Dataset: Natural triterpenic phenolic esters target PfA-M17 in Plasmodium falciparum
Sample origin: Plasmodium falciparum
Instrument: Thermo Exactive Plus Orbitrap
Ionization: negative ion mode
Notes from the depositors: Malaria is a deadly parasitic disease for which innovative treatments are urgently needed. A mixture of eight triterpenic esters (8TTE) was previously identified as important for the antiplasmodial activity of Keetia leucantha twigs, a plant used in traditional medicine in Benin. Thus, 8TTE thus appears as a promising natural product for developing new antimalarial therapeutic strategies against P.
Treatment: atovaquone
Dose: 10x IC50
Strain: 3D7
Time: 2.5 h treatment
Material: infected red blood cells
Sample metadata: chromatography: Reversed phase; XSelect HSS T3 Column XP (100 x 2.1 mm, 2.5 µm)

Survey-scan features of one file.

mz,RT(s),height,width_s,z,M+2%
343.259,746,6.1e5,8,1,-
131.071,746,3.8e5,30,-,-
129.055,747,1.3e6,26,-,-
212.128,749,8.2e5,7,1,-
289.212,749,2.6e6,70,-,-
230.175,749,2.6e6,17,-,-
229.191,749,2.3e6,54,1,-
170.051,749,1.2e6,60,-,-
235.117,749,1.1e6,195,-,-
247.117,749,4.2e5,56,-,-
285.253,750,3.8e5,30,1,-
173.100,750,6.5e5,52,-,-
345.274,750,5.1e5,34,1,-
161.081,750,4.9e5,24,-,-
149.062,753,6.9e5,47,-,-
200.165,753,3.3e6,6,-,-
217.107,753,1.4e6,221,-,-
263.149,753,1.3e6,54,-,-
245.138,753,8.4e5,36,1,-
317.243,754,7.1e5,51,-,-
226.144,758,1.3e6,205,-,-
197.078,758,3.8e6,5,-,-
138.055,760,1.7e6,6,1,-
483.182,760,1.6e6,6,1,-
247.056,760,1.5e6,6,1,-
182.045,760,8.1e5,6,1,-
244.190,761,3.7e6,29,1,-
191.087,761,5.9e5,12,-,-
304.077,761,3.9e5,8,-,-
247.129,762,4.3e5,37,1,-
300.217,763,5.3e5,19,1,-
285.217,764,5.9e5,9,1,-
158.081,764,5.5e5,31,-,-
191.096,764,5.1e5,6,1,-
171.065,764,5.0e5,16,-,-
345.238,764,4.4e5,9,1,-
177.076,764,3.2e6,26,-,-
200.165,764,2.2e6,10,-,-
275.087,764,2.1e6,6,1,-
261.071,764,1.4e6,8,1,-
240.159,765,1.1e6,7,1,-
303.191,765,5.7e5,7,1,-
344.243,765,7.0e5,10,1,14
284.222,766,4.6e5,13,-,-
143.071,766,7.5e5,14,1,-
156.102,768,1.3e6,101,-,-
154.087,768,9.3e5,42,-,-
270.170,768,7.6e5,427,-,-
273.094,768,4.1e5,17,-,-
158.118,771,3.9e6,3,-,-
258.206,771,3.6e6,20,1,-
244.154,772,4.1e6,21,-,-
141.055,772,1.2e6,9,1,-
174.956,772,5.9e5,30,-,-
247.056,772,2.2e6,5,1,-
131.034,772,2.2e6,10,1,-
115.039,772,5.9e5,24,-,-
150.092,772,4.2e5,6,-,-
141.016,773,4.0e6,4,-,-
145.086,773,4.9e5,8,-,-
117.055,775,6.6e5,6,-,-
114.019,775,4.5e5,2,-,-
158.118,775,2.5e6,5,-,-
157.025,775,9.5e5,3,1,-
549.102,775,6.5e5,7,-,-
373.060,776,2.9e6,9,-,-
158.009,776,2.8e6,6,1,-
257.038,776,1.8e6,6,-,-
176.032,776,1.7e6,7,1,-
274.960,776,5.3e5,8,-,-
134.034,776,5.0e5,4,-,-
161.045,777,4.9e5,3,-,-
133.033,777,2.4e6,3,-,-
115.003,777,1.6e6,7,1,-
114.019,777,6.4e5,5,-,-
169.048,778,2.5e6,4,-,-
158.118,779,2.6e6,5,-,-
177.075,779,2.4e6,2,-,-
197.017,779,6.2e5,11,-,-
175.040,780,1.7e6,8,1,-
285.069,780,3.8e5,10,-,-
175.049,780,3.7e5,7,-,-
161.045,780,9.0e5,6,-,-
359.290,780,6.0e5,10,1,-
258.206,781,3.5e6,7,-,-
202.107,781,2.7e6,5,-,-
299.269,781,5.2e5,8,1,-
177.076,781,2.5e6,6,-,-
147.066,781,8.8e5,9,1,-
218.139,782,3.6e6,6,-,-
200.165,782,1.4e6,48,-,-
262.128,782,1.3e6,23,1,-
280.131,782,6.3e5,10,-,-
290.160,782,5.5e5,150,1,-
226.144,783,3.3e6,3,-,-
147.029,783,1.6e6,7,1,-
157.050,784,1.2e6,14,-,-
328.248,784,1.1e6,9,1,-
268.227,784,4.6e5,8,1,-
238.084,784,4.2e5,9,-,-
